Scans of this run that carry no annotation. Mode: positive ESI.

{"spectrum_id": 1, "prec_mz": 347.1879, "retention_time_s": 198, "peakList": [[182.997, 100], [235.135, 88], [307.993, 72], [292.859, 70], [317.971, 68], [338.882, 67], [215.125, 66], [266.930, 65], [211.056, 63], [313.110, 62]]}

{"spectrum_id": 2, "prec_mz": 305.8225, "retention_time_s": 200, "peakList": [[305.820, 100], [295.073, 65], [167.086, 63], [295.106, 62], [262.127, 60], [293.138, 60], [278.100, 59], [267.085, 55], [233.083, 55], [100.994, 54]]}

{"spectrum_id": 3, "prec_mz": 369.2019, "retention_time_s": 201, "peakList": [[369.200, 100], [366.696, 9], [210.117, 6], [133.084, 5], [367.199, 5], [358.214, 5], [173.099, 5], [320.881, 4], [367.695, 4], [103.075, 4]]}

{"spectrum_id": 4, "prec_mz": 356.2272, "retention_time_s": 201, "peakList": [[133.086, 100], [177.114, 71], [89.060, 69], [103.074, 63], [147.103, 62], [199.129, 29], [222.142, 16], [221.144, 14], [327.205, 13], [164.101, 12]]}

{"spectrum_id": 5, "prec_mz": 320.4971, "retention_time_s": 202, "peakList": [[218.104, 100], [277.102, 90], [240.112, 65], [207.054, 60], [251.082, 51], [174.076, 46], [233.075, 44], [221.115, 43], [295.104, 42], [152.059, 42]]}

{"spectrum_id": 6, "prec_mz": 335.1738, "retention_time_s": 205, "peakList": [[335.175, 100], [333.064, 70], [233.071, 16], [277.097, 14], [240.111, 12], [189.040, 10], [196.084, 10], [89.061, 9], [251.081, 8], [175.084, 6]]}

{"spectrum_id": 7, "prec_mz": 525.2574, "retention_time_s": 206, "peakList": [[502.253, 100], [491.254, 44], [189.043, 31], [491.764, 29], [503.265, 27], [277.094, 25], [251.085, 24], [502.751, 23], [480.247, 21], [207.053, 21]]}

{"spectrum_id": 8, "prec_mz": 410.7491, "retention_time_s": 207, "peakList": [[133.087, 100], [103.077, 90], [402.234, 58], [233.071, 40], [147.103, 39], [134.091, 32], [251.082, 25], [177.110, 23], [178.118, 23], [385.082, 22]]}

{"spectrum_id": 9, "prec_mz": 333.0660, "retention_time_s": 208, "peakList": [[333.069, 100], [331.208, 26], [295.098, 20], [312.930, 18], [292.910, 17], [283.183, 15], [331.267, 14], [274.081, 14], [290.158, 14], [282.913, 13]]}

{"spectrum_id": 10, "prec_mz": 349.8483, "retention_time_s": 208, "peakList": [[349.847, 100], [133.086, 58], [89.059, 38], [177.113, 33], [221.134, 31], [262.122, 23], [175.089, 18], [251.080, 16], [146.093, 15], [239.148, 15]]}

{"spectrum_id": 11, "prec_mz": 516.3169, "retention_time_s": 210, "peakList": [[133.086, 100], [177.113, 71], [89.060, 69], [221.139, 22], [134.087, 15], [498.495, 11], [87.046, 10], [327.205, 10], [117.092, 10], [265.174, 8]]}

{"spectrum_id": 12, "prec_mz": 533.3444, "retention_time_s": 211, "peakList": [[133.088, 100], [177.113, 86], [527.298, 45], [89.060, 26], [283.175, 24], [232.132, 23], [117.091, 21], [189.044, 20], [175.097, 18], [103.039, 18]]}

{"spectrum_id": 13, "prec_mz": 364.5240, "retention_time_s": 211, "peakList": [[89.060, 100], [133.086, 95], [177.113, 72], [155.099, 34], [221.140, 32], [283.173, 29], [327.204, 18], [175.095, 14], [178.114, 14], [237.131, 14]]}

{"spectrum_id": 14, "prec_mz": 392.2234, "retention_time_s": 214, "peakList": [[133.087, 100], [277.096, 64], [233.072, 61], [251.082, 51], [177.114, 49], [240.112, 39], [189.046, 38], [207.053, 35], [174.072, 35], [89.061, 35]]}

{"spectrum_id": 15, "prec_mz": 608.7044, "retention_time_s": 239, "peakList": [[133.086, 100], [177.113, 50], [89.060, 42], [221.138, 26], [199.128, 17], [265.165, 11], [243.154, 10], [175.095, 10], [283.174, 9], [117.092, 9]]}

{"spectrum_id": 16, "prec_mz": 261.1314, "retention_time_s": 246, "peakList": [[261.128, 100], [203.029, 6], [232.112, 5], [222.113, 1]]}

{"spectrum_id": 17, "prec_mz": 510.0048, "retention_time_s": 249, "peakList": [[133.085, 100], [507.498, 65], [103.073, 51], [177.115, 45], [283.172, 35], [251.079, 34], [300.162, 33], [221.137, 31], [475.209, 30], [498.498, 30]]}

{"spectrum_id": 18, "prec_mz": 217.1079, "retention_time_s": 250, "peakList": [[217.106, 100], [162.000, 7], [174.953, 7], [202.153, 5], [151.076, 2]]}

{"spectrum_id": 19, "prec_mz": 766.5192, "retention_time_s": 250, "peakList": [[766.518, 100], [177.114, 18], [103.080, 13], [712.326, 8], [353.026, 8], [729.185, 7], [724.418, 7], [581.925, 7], [189.992, 6], [233.074, 6]]}

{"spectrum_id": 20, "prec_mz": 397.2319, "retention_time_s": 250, "peakList": [[397.231, 100], [103.080, 31], [316.929, 16], [89.058, 15], [205.083, 14], [394.735, 14], [388.948, 13], [240.042, 13], [133.083, 12], [301.047, 11]]}

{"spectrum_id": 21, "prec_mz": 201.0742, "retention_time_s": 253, "peakList": [[201.072, 100], [169.090, 14], [160.973, 4]]}

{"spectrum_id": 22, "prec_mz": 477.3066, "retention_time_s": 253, "peakList": [[477.305, 100], [465.402, 6], [331.185, 6], [424.833, 5], [460.262, 5], [263.079, 4], [207.071, 4], [342.126, 4], [178.121, 4], [236.874, 4]]}

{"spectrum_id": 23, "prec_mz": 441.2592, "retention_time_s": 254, "peakList": [[441.253, 100], [439.298, 18], [439.245, 13], [147.103, 12], [325.141, 11], [133.087, 11], [161.115, 10], [335.171, 9], [209.134, 9], [261.068, 8]]}

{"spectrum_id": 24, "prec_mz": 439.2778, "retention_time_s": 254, "peakList": [[103.075, 100], [147.102, 99], [104.081, 49], [133.086, 49], [149.100, 35], [269.131, 35], [407.223, 35], [161.116, 34], [209.122, 33], [323.385, 32]]}

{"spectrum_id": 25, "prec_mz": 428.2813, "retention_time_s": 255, "peakList": [[103.076, 100], [133.082, 67], [341.863, 56], [87.049, 48], [89.054, 46], [411.026, 43], [379.378, 43], [275.116, 39], [159.068, 38], [402.181, 38]]}

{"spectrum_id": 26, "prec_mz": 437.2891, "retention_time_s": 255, "peakList": [[103.074, 100], [117.091, 86], [165.113, 59], [370.244, 59], [185.083, 56], [244.167, 56], [253.160, 48], [435.276, 47], [375.814, 46], [206.144, 44]]}

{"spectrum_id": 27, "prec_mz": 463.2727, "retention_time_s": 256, "peakList": [[463.268, 100], [177.110, 71], [446.866, 68], [460.772, 46], [117.090, 45], [103.076, 43], [90.062, 31], [147.104, 28], [353.664, 27], [158.094, 25]]}

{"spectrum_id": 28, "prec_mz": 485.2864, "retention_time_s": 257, "peakList": [[485.283, 100], [147.102, 15], [483.312, 12], [117.094, 10], [103.077, 10], [482.794, 9], [133.088, 7], [482.281, 5], [177.113, 5], [383.199, 5]]}

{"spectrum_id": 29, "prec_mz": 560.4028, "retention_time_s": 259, "peakList": [[560.403, 100], [133.087, 29], [147.100, 17], [89.062, 11], [557.821, 11], [282.171, 11], [166.089, 11], [543.212, 11], [177.120, 11], [103.075, 11]]}

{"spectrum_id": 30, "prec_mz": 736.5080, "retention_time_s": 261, "peakList": [[736.505, 100], [103.076, 16], [117.091, 7], [147.099, 6], [177.111, 4], [614.332, 3], [161.062, 3], [384.806, 3], [205.155, 3], [733.933, 3]]}

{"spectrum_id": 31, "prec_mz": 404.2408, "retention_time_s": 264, "peakList": [[404.240, 100], [103.078, 32], [401.733, 19], [133.089, 16], [161.118, 11], [177.110, 11], [195.114, 10], [194.122, 10], [134.090, 9], [253.161, 8]]}

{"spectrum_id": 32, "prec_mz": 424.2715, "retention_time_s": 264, "peakList": [[103.076, 100], [117.091, 77], [147.101, 42], [161.118, 36], [89.059, 27], [133.086, 25], [177.113, 24], [329.194, 23], [209.129, 17], [191.122, 16]]}

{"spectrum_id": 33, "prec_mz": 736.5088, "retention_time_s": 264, "peakList": [[736.507, 100], [103.077, 15], [177.112, 11], [326.167, 10], [577.506, 10], [144.081, 9], [709.236, 9], [175.135, 9], [99.077, 9], [331.134, 9]]}

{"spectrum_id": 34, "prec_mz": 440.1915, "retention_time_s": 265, "peakList": [[440.189, 100], [431.188, 24], [214.987, 17], [232.999, 17], [367.022, 17], [431.687, 15], [293.018, 11], [186.992, 11], [349.011, 9], [103.079, 9]]}

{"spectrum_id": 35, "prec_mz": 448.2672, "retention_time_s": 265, "peakList": [[448.264, 100], [103.075, 30], [440.188, 23], [147.103, 17], [445.754, 16], [446.254, 11], [133.087, 9], [117.092, 8], [187.113, 8], [232.995, 7]]}

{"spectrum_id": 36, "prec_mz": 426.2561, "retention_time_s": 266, "peakList": [[426.254, 100], [103.079, 30], [147.102, 17], [89.060, 12], [177.112, 11], [423.742, 11], [133.087, 10], [404.878, 10], [369.890, 9], [275.167, 8]]}

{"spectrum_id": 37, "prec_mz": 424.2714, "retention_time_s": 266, "peakList": [[103.075, 100], [147.103, 39], [133.088, 36], [424.275, 33], [117.092, 27], [404.319, 26], [191.130, 21], [131.107, 18], [101.062, 17], [161.115, 17]]}

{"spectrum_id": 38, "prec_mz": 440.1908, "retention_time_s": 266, "peakList": [[440.190, 100], [232.997, 42], [431.681, 32], [214.986, 26], [293.024, 22], [235.169, 20], [431.320, 20], [431.187, 18], [349.019, 17], [117.090, 16]]}

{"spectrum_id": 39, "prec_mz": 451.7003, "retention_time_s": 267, "peakList": [[440.688, 100], [440.189, 93], [449.277, 51], [431.183, 40], [251.005, 34], [448.761, 29], [349.005, 21], [449.763, 19], [214.981, 13], [432.692, 13]]}

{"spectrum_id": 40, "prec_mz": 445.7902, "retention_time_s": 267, "peakList": [[103.076, 100], [177.112, 69], [117.091, 68], [147.101, 51], [161.115, 39], [134.089, 27], [323.169, 25], [133.090, 24], [223.156, 23], [386.304, 20]]}

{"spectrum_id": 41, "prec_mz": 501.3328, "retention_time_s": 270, "peakList": [[103.075, 100], [177.110, 45], [147.103, 44], [89.062, 30], [133.087, 29], [161.119, 25], [235.162, 20], [175.137, 18], [499.294, 17], [117.092, 17]]}

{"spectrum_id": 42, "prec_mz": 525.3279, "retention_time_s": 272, "peakList": [[103.076, 100], [117.092, 85], [147.099, 47], [177.108, 36], [195.120, 30], [235.154, 29], [418.830, 21], [161.121, 20], [283.169, 20], [105.084, 20]]}

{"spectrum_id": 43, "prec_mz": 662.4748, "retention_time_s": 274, "peakList": [[662.467, 100], [103.074, 16], [117.091, 11], [161.118, 9], [133.086, 9], [343.214, 6], [175.132, 4], [427.283, 4], [147.097, 4], [87.037, 3]]}

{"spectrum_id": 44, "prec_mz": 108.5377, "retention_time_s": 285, "peakList": [[98.512, 100], [86.012, 31], [96.014, 31], [98.014, 30], [99.534, 27], [92.529, 11], [89.597, 7]]}

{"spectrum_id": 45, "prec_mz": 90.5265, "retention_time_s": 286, "peakList": [[88.023, 100], [79.015, 25], [88.057, 4]]}

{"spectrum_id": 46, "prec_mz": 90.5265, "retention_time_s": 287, "peakList": [[88.023, 100]]}

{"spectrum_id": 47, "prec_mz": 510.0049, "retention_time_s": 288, "peakList": [[507.498, 100], [507.825, 67], [103.081, 64], [498.488, 54], [147.102, 52], [89.057, 46], [321.928, 43], [184.133, 41], [451.491, 39], [507.998, 39]]}

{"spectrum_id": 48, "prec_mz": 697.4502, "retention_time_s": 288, "peakList": [[199.124, 100], [476.659, 99], [117.090, 95], [147.095, 92], [140.109, 90], [233.091, 89], [594.634, 77], [454.984, 76], [165.090, 72], [271.143, 70]]}

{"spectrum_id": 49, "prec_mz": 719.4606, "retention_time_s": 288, "peakList": [[147.098, 100], [717.451, 85], [643.101, 76], [232.061, 69], [376.795, 66], [103.073, 65], [103.096, 65], [455.203, 62], [639.300, 60], [654.455, 60]]}

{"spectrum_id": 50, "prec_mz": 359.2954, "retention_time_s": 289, "peakList": [[226.214, 100], [359.290, 36], [227.214, 20], [166.156, 15], [226.249, 15], [340.866, 13], [242.238, 13], [267.846, 12], [329.879, 12], [341.237, 11]]}

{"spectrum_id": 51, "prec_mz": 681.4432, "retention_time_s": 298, "peakList": [[681.440, 100], [679.396, 11], [117.091, 10], [561.274, 8], [653.633, 7], [382.891, 7], [408.830, 7], [251.095, 7], [175.108, 7], [546.289, 6]]}

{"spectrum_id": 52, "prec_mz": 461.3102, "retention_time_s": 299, "peakList": [[459.277, 100], [424.837, 82], [273.861, 82], [103.081, 69], [202.124, 67], [206.131, 62], [378.851, 62], [442.013, 62], [199.097, 61], [89.060, 56]]}

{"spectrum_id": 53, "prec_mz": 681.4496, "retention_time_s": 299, "peakList": [[529.038, 100], [161.120, 97], [641.757, 79], [402.785, 75], [403.265, 75], [266.167, 70], [190.117, 69], [591.152, 66], [651.372, 66], [679.912, 62]]}

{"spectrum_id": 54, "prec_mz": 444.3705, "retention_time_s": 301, "peakList": [[444.372, 100], [133.088, 25], [191.128, 22], [147.101, 18], [177.121, 16], [131.104, 15], [103.077, 15], [307.269, 14], [263.832, 14], [109.100, 13]]}

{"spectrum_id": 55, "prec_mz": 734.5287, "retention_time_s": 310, "peakList": [[734.524, 100], [103.075, 16], [117.090, 9], [623.819, 4], [147.102, 4], [557.820, 3], [342.811, 3], [161.118, 3], [411.194, 3], [529.052, 3]]}

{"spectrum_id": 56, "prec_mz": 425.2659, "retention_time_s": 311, "peakList": [[425.264, 100], [103.076, 24], [117.092, 12], [423.258, 11], [177.111, 11], [232.105, 8], [272.894, 7], [267.232, 7], [199.091, 7], [194.122, 6]]}

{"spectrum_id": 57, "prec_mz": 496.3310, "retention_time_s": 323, "peakList": [[103.075, 100], [133.085, 64], [147.101, 57], [117.092, 41], [89.059, 38], [161.116, 36], [131.106, 29], [191.129, 26], [177.119, 20], [235.151, 13]]}

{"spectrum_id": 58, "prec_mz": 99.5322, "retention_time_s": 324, "peakList": [[90.528, 100], [99.530, 55], [97.527, 48], [88.083, 11]]}

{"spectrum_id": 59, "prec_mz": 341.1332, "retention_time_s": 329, "peakList": [[154.932, 100], [190.952, 66], [274.895, 62], [134.048, 60], [323.119, 57], [223.110, 56], [339.082, 51], [330.377, 48], [192.879, 46], [240.225, 46]]}

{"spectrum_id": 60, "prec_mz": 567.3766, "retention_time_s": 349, "peakList": [[147.103, 100], [133.090, 91], [565.325, 71], [103.076, 68], [117.090, 59], [205.148, 54], [89.061, 53], [161.117, 48], [177.110, 43], [101.058, 40]]}

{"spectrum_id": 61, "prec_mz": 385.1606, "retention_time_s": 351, "peakList": [[385.156, 100], [367.147, 76], [287.189, 65], [305.199, 46], [243.164, 28], [269.179, 22], [349.139, 18], [225.152, 16], [323.211, 12], [261.170, 12]]}

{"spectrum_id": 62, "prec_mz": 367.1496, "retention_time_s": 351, "peakList": [[367.149, 100], [287.192, 84], [305.199, 43], [261.173, 33], [243.164, 31], [241.146, 29], [288.192, 24], [323.210, 18], [207.774, 15], [228.905, 13]]}

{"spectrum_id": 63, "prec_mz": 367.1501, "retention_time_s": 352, "peakList": [[287.187, 100], [367.145, 82], [305.206, 64], [261.178, 53], [349.133, 42], [259.158, 26], [243.168, 22], [360.992, 20], [269.178, 18], [225.149, 17]]}

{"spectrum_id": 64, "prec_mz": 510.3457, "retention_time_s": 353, "peakList": [[117.092, 100], [103.075, 90], [131.105, 79], [191.126, 76], [161.117, 59], [89.061, 56], [147.104, 43], [213.110, 42], [229.921, 41], [129.090, 39]]}

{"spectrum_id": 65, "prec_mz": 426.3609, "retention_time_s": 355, "peakList": [[426.358, 100], [308.296, 39], [307.264, 27], [308.266, 17], [405.156, 4], [309.274, 4], [423.170, 4], [309.300, 3], [313.173, 3], [387.147, 3]]}

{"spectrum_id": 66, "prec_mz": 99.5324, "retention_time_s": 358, "peakList": [[99.531, 100], [97.028, 36], [90.531, 7], [80.539, 5]]}

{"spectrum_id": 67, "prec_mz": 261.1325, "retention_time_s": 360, "peakList": [[261.129, 100], [184.104, 10], [247.929, 8], [251.952, 7], [205.985, 6], [107.086, 5], [181.099, 5]]}

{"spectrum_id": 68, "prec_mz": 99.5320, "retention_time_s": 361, "peakList": [[99.532, 100], [98.986, 36], [99.004, 23]]}

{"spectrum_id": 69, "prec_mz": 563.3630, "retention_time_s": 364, "peakList": [[294.240, 100], [563.360, 40], [103.074, 8], [295.247, 7], [117.092, 5], [131.107, 5], [309.278, 4], [560.878, 4], [207.051, 3], [175.135, 3]]}

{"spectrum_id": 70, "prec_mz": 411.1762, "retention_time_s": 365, "peakList": [[225.150, 100], [331.225, 88], [393.162, 56], [287.191, 38], [175.134, 36], [261.151, 31], [296.293, 31], [343.827, 30], [349.227, 29], [327.909, 26]]}

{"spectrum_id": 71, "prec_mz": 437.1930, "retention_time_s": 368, "peakList": [[419.177, 100], [437.189, 83], [401.166, 24], [375.243, 16], [365.141, 9], [435.154, 9], [137.098, 9], [422.367, 9], [241.156, 8], [384.165, 8]]}

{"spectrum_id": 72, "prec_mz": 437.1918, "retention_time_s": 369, "peakList": [[437.188, 100], [419.178, 48], [401.166, 10], [420.182, 8], [384.164, 7], [261.173, 7], [331.222, 6], [365.147, 5], [422.370, 5], [370.043, 4]]}

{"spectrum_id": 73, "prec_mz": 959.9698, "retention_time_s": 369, "peakList": [[959.958, 100], [437.180, 59], [892.972, 56], [952.254, 55], [774.115, 52], [666.381, 50], [417.265, 42], [839.159, 40], [157.105, 40], [242.131, 40]]}

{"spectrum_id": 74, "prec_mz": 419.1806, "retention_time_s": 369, "peakList": [[419.179, 100], [341.265, 62], [401.162, 22], [383.162, 8], [365.143, 8], [341.878, 6], [313.879, 6], [223.149, 6], [402.182, 6], [363.195, 5]]}

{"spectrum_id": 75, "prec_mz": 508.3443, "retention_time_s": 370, "peakList": [[103.076, 100], [147.103, 56], [117.090, 53], [89.059, 52], [233.070, 49], [310.281, 48], [196.087, 47], [131.106, 47], [227.211, 45], [367.246, 44]]}

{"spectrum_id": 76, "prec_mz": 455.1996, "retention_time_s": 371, "peakList": [[375.240, 100], [437.188, 94], [455.203, 42], [399.866, 34], [243.159, 32], [309.278, 31], [373.202, 29], [357.236, 28], [453.153, 27], [312.253, 26]]}

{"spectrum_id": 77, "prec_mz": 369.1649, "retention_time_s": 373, "peakList": [[369.164, 100], [190.953, 35], [172.942, 19], [208.964, 15], [283.270, 14], [264.935, 14], [190.988, 14], [239.936, 12], [121.068, 12], [358.911, 11]]}

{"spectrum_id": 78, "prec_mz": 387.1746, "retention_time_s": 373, "peakList": [[369.166, 100], [387.174, 81], [190.956, 31], [370.166, 22], [154.935, 14], [335.141, 13], [208.968, 12], [344.369, 12], [209.054, 10], [385.298, 10]]}

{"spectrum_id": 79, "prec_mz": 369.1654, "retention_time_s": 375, "peakList": [[369.162, 100], [172.942, 34], [136.921, 25], [351.154, 22], [190.951, 20], [351.199, 18], [208.967, 18], [289.204, 13], [246.078, 12], [305.134, 12]]}

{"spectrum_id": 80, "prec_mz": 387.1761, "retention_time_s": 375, "peakList": [[369.161, 100], [387.173, 53], [136.922, 27], [351.147, 14], [190.954, 12], [161.068, 9], [371.171, 8], [370.163, 8], [385.240, 8], [177.114, 8]]}

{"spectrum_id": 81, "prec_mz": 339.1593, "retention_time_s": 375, "peakList": [[339.160, 100], [296.292, 18], [174.974, 12], [251.903, 11], [330.885, 8], [231.920, 8], [337.231, 7], [336.183, 7], [337.108, 6], [263.085, 6]]}

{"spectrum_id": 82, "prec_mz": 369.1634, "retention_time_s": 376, "peakList": [[333.151, 100], [172.943, 85], [351.149, 74], [346.892, 62], [282.924, 60], [350.205, 55], [268.261, 53], [356.031, 49], [306.229, 47], [329.201, 47]]}

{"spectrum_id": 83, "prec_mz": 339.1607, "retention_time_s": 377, "peakList": [[339.157, 100], [337.105, 48], [142.940, 27], [275.156, 24], [309.275, 24], [277.100, 24], [310.145, 22], [123.117, 20], [332.157, 20], [239.130, 15]]}

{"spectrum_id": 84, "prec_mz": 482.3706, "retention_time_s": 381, "peakList": [[227.200, 100], [309.277, 39], [175.093, 21], [264.844, 21], [228.208, 21], [356.381, 20], [318.876, 19], [480.286, 17], [368.966, 16], [465.328, 16]]}

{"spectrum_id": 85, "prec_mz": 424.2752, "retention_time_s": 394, "peakList": [[424.271, 100], [133.088, 21], [386.887, 18], [407.346, 16], [239.148, 14], [421.759, 14], [257.138, 12], [413.787, 12], [422.227, 12], [379.164, 11]]}

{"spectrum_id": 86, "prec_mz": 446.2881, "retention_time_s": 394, "peakList": [[227.201, 100], [133.085, 26], [253.220, 20], [228.202, 17], [422.221, 14], [177.113, 12], [327.208, 11], [147.103, 10], [429.342, 9], [392.187, 8]]}

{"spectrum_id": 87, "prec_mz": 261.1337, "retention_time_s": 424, "peakList": [[261.134, 100], [259.193, 12], [245.229, 8], [123.076, 7], [250.142, 2]]}

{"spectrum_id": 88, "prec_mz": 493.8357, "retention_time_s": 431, "peakList": [[255.233, 100], [413.326, 25], [281.251, 12], [256.235, 9], [475.357, 8], [493.830, 7], [414.329, 7], [282.252, 6], [147.098, 5], [177.114, 4]]}

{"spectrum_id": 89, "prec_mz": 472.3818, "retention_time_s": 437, "peakList": [[472.379, 100], [404.312, 13], [294.204, 10], [240.163, 10], [348.249, 9], [336.254, 6], [158.117, 6], [276.231, 6], [95.086, 6], [254.179, 5]]}

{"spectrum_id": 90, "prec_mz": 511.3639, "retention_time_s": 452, "peakList": [[511.360, 100], [509.339, 15], [385.989, 13], [142.937, 13], [131.112, 13], [197.223, 13], [309.275, 12], [107.079, 11], [468.830, 10], [509.380, 10]]}

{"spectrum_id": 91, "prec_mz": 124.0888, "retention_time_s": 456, "peakList": [[124.090, 100], [124.037, 10], [123.095, 5]]}

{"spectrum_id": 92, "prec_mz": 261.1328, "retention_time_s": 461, "peakList": [[261.134, 100], [90.977, 8], [194.940, 5], [184.099, 4], [255.903, 4], [256.890, 4], [253.896, 4], [238.920, 4], [259.201, 3], [258.813, 2]]}

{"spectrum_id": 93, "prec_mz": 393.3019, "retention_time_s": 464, "peakList": [[393.297, 100], [327.226, 10], [207.128, 9], [131.085, 8], [189.004, 7], [391.152, 7], [359.186, 6], [150.023, 6], [349.183, 6], [354.248, 5]]}

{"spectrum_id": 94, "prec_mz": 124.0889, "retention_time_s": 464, "peakList": [[124.087, 100]]}

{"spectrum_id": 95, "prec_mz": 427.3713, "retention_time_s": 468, "peakList": [[427.370, 100], [425.328, 42], [239.200, 33], [402.230, 32], [153.137, 25], [161.134, 25], [123.116, 23], [243.219, 21], [187.148, 21], [93.072, 20]]}

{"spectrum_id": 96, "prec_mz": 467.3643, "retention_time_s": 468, "peakList": [[407.335, 100], [162.906, 44], [238.964, 29], [407.919, 28], [231.029, 26], [465.321, 23], [432.842, 23], [452.730, 22], [441.705, 21], [184.953, 20]]}

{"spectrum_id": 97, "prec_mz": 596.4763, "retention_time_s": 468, "peakList": [[297.282, 100], [596.482, 27], [298.281, 24], [311.295, 22], [133.095, 19], [512.795, 18], [146.094, 18], [251.085, 15], [425.215, 14], [579.459, 13]]}

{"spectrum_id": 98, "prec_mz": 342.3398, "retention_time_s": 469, "peakList": [[342.341, 100], [326.839, 7], [327.201, 6], [294.854, 1]]}

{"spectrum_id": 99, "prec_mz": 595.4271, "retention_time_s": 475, "peakList": [[595.428, 100], [312.296, 51], [177.114, 44], [309.283, 37], [187.083, 35], [205.202, 34], [380.384, 34], [463.914, 28], [475.291, 25], [268.820, 25]]}

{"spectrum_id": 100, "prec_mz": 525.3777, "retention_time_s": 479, "peakList": [[525.376, 100], [522.420, 6], [523.810, 5], [87.045, 4], [144.071, 4], [261.046, 3], [175.084, 3], [311.290, 3], [470.245, 2], [522.591, 2]]}

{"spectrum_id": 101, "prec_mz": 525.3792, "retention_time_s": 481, "peakList": [[525.381, 100], [523.601, 17], [522.595, 15], [133.063, 14], [133.084, 14], [250.020, 14], [344.808, 12], [471.250, 12], [506.012, 11], [471.354, 10]]}

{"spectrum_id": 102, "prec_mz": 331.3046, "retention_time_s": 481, "peakList": [[331.308, 100], [139.145, 17], [311.285, 14], [313.213, 9]]}

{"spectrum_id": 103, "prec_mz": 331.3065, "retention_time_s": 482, "peakList": [[331.307, 100], [313.293, 44], [308.910, 34], [93.039, 31], [284.815, 30], [275.236, 28], [117.071, 26], [149.099, 22], [329.167, 18], [256.932, 14]]}

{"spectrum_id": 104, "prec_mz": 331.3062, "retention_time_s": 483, "peakList": [[313.291, 100], [113.128, 36], [314.287, 36], [329.202, 35], [107.054, 28], [293.860, 20], [308.896, 17], [313.149, 17], [252.086, 16], [316.209, 15]]}

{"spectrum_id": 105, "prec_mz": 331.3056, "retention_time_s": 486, "peakList": [[331.308, 100], [313.292, 34], [162.911, 32], [304.865, 30], [113.080, 26], [93.037, 26], [158.964, 22], [274.235, 22], [283.910, 22], [311.295, 21]]}

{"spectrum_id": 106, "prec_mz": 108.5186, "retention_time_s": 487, "peakList": [[108.517, 100], [108.080, 45]]}

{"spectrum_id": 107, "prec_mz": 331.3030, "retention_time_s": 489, "peakList": [[331.303, 100], [313.289, 17], [273.037, 15], [163.905, 14], [329.227, 14], [131.088, 12], [238.961, 12], [246.827, 12], [281.245, 12], [167.175, 11]]}

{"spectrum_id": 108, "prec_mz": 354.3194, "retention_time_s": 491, "peakList": [[354.314, 100], [331.307, 52], [247.242, 24], [228.097, 23], [162.914, 23], [349.315, 22], [273.087, 20], [101.039, 20], [231.019, 19], [352.230, 18]]}

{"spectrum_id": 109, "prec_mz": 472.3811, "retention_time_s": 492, "peakList": [[472.379, 100], [196.131, 22], [236.164, 12], [224.166, 11], [454.371, 6], [179.143, 4], [255.164, 3], [184.133, 3], [332.255, 3], [135.122, 3]]}

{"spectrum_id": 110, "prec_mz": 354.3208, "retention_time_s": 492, "peakList": [[331.301, 100], [354.326, 45], [332.302, 38], [319.300, 29], [250.861, 27], [332.353, 20], [163.129, 19], [318.797, 19], [313.293, 19], [337.319, 19]]}

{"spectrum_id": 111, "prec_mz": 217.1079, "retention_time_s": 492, "peakList": [[189.098, 100], [176.088, 92], [193.963, 46], [151.936, 42]]}

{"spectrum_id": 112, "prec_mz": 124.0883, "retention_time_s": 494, "peakList": [[124.087, 100], [107.210, 1]]}

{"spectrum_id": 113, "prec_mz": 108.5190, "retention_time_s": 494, "peakList": [[100.509, 100], [97.951, 83], [98.013, 58]]}

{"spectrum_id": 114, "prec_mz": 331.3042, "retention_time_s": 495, "peakList": [[331.301, 100], [313.295, 21], [95.023, 20], [117.073, 16], [269.141, 14], [183.153, 13], [131.107, 12], [225.170, 12], [288.866, 12], [180.911, 11]]}

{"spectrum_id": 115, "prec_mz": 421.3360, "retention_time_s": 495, "peakList": [[421.331, 100], [184.899, 15], [174.140, 13], [300.127, 10], [252.184, 9], [199.150, 9], [396.234, 8], [368.990, 8], [404.285, 8], [171.116, 7]]}

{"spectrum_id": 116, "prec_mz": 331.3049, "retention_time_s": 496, "peakList": [[331.302, 100], [270.893, 19], [314.297, 16], [313.385, 12], [237.220, 12], [329.213, 10], [308.900, 9], [96.012, 9], [267.256, 9], [232.119, 7]]}

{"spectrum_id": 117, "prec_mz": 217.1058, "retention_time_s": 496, "peakList": [[217.107, 100], [80.946, 24]]}

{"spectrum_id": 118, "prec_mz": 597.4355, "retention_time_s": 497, "peakList": [[597.437, 100], [427.356, 16], [191.069, 14], [311.176, 13], [227.129, 11], [177.108, 11], [87.044, 10], [309.279, 10], [357.887, 9], [300.211, 9]]}

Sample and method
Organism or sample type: Homo sapiens
Mass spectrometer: maXis
Method: C18 reverse phase, ESI positive, maXis
Material: facial skin swab
Extract: ethanol-water 1:1
Clinical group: healthy
Title: Shiseido skin samples
